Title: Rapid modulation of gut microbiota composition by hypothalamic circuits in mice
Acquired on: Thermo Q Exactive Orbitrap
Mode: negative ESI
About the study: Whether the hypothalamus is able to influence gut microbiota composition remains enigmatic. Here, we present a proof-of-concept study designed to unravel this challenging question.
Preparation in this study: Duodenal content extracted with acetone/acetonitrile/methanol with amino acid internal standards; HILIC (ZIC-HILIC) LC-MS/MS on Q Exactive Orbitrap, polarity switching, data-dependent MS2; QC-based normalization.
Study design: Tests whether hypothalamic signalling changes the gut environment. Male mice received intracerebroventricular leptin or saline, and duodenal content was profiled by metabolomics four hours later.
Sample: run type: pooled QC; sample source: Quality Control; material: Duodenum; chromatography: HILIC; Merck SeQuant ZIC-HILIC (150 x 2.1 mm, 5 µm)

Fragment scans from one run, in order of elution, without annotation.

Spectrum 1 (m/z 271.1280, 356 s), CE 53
(62.8613 40)
(63.4291 40)
(78.8486 39)
(89.4836 43)
(91.9930 100)
(96.4118 46)
(136.9108 48)
(200.9105 49)

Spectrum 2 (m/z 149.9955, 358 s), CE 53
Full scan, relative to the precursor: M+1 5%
(65.6799 19)
(82.2712 26)
(91.9910 100)
(100.8445 21)
(111.8037 24)
(119.3095 23)
(149.9958 64)

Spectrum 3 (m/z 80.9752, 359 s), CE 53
(56.6852 100)

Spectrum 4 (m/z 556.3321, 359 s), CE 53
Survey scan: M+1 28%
(51.9233 12)
(57.0562 11)
(63.0320 12)
(79.9537 20)
(79.9577 100)
(91.9918 18)
(245.0732 14)
(463.1559 14)
(556.3356 100)

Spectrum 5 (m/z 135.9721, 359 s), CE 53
(52.3522 34)
(59.9610 47)
(62.5609 38)
(67.6950 38)
(76.5947 43)
(108.7406 48)
(118.7223 45)
(121.2772 46)
(135.9718 100)

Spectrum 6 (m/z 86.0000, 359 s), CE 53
(53.9187 38)
(56.1002 57)
(60.2804 47)
(61.2520 57)
(65.6104 57)
(67.2027 49)
(67.6465 56)
(75.3621 52)
(86.0003 100)

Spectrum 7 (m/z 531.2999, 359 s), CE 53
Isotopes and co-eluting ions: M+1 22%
(79.9579 26)
(91.9892 29)
(96.9612 100)
(226.2773 10)
(240.9407 9)
(312.0617 10)
(407.1872 11)
(531.3016 19)

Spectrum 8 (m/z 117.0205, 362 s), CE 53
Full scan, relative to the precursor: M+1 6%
(62.0063 8)
(73.0296 100)
(91.9899 35)
(99.0099 16)
(117.0205 26)

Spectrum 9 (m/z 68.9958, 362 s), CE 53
(52.6002 94)
(66.3946 100)

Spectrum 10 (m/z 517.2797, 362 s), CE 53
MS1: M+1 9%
(79.9577 30)
(81.9537 74)
(82.9616 10)
(91.9882 15)
(91.9943 11)
(320.1619 6)
(336.0863 7)
(517.2870 100)

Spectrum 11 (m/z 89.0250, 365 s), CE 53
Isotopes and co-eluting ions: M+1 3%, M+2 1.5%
(56.0640 2)
(60.8780 2)
(69.5565 2)
(71.0140 3)
(74.8679 2)
(89.0251 100)

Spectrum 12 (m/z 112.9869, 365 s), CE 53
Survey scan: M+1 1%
(68.9958 100)
(91.9923 5)

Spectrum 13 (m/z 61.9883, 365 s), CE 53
(61.9884 100)

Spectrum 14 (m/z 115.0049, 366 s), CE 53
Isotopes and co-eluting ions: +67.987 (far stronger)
(50.4779 64)
(50.6481 65)
(53.1036 70)
(70.2065 80)
(74.4184 92)
(86.7181 100)
(105.2358 79)
(108.6781 79)

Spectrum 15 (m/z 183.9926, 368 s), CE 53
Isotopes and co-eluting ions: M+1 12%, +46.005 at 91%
(68.9958 100)
(69.9992 50)
(91.9929 24)
(113.9907 16)
(171.0340 6)

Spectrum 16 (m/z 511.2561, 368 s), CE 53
(79.9577 100)
(80.9656 11)
(91.9915 7)
(106.9821 7)
(120.0001 3)
(124.0086 4)
(146.9393 3)
(210.1920 4)
(290.7477 4)
(511.2567 64)

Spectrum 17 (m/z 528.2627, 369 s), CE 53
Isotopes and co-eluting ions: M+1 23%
(79.9578 100)
(80.9657 15)
(91.9918 22)
(106.9816 9)
(124.0087 12)
(308.0656 5)
(354.2288 6)
(359.9903 6)
(405.0255 7)
(457.3402 6)
(528.2611 63)

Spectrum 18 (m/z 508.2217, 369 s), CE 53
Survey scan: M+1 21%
(79.9578 100)
(80.9657 20)
(215.1556 7)
(231.0889 8)
(276.0919 18)
(330.1754 25)
(480.7986 9)
(508.2265 17)

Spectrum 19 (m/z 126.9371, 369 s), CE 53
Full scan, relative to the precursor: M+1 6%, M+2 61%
(63.0962 30)
(74.0638 33)
(82.9468 100)
(91.9920 63)
(97.1003 34)

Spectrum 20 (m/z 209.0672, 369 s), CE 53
(58.5391 58)
(60.0043 54)
(91.9896 100)

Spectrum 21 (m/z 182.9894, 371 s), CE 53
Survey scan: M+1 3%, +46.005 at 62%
(68.9958 100)
(112.9870 24)

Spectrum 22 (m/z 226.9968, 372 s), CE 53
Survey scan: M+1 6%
(55.9069 42)
(59.0136 38)
(91.9924 100)
(109.9663 44)
(220.9619 43)
(221.0427 39)

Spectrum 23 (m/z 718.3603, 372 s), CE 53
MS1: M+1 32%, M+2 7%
(79.9578 100)
(80.9655 14)
(91.9918 4)
(106.9822 8)
(130.0301 3)
(234.2394 3)
(431.2257 3)
(514.2850 74)

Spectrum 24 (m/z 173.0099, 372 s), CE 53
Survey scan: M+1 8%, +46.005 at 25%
(50.0577 39)
(71.0135 36)
(91.9893 100)
(145.1228 46)
(146.0392 40)

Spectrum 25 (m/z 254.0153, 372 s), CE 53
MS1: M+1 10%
(61.9883 100)
(91.9884 11)
(91.9933 19)
(240.8280 10)

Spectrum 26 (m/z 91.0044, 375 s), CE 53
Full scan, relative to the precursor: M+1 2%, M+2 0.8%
(59.1076 96)
(60.3332 85)
(63.2670 94)
(72.9798 100)
(83.0584 99)

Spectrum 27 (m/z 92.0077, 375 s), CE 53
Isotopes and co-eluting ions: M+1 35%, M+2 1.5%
(52.4592 94)
(53.0240 84)
(53.0266 91)
(56.2324 100)
(63.2438 94)

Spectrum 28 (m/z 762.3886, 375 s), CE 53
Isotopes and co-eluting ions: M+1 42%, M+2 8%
(78.9596 4)
(79.9578 100)
(80.9657 14)
(91.9904 8)
(106.9822 9)
(124.0091 4)
(514.2841 57)
(514.3578 3)

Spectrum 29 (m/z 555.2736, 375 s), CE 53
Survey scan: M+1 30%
(78.9594 100)
(91.9901 15)
(152.9972 10)
(209.0040 10)
(220.7621 10)
(234.8594 14)
(269.8878 12)
(485.9788 11)
(531.3151 14)
(555.2769 63)

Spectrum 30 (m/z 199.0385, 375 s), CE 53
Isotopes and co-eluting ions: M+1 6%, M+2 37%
(52.3324 76)
(73.8179 91)
(80.6009 100)
(91.2189 89)
(105.8025 85)
(189.8960 100)
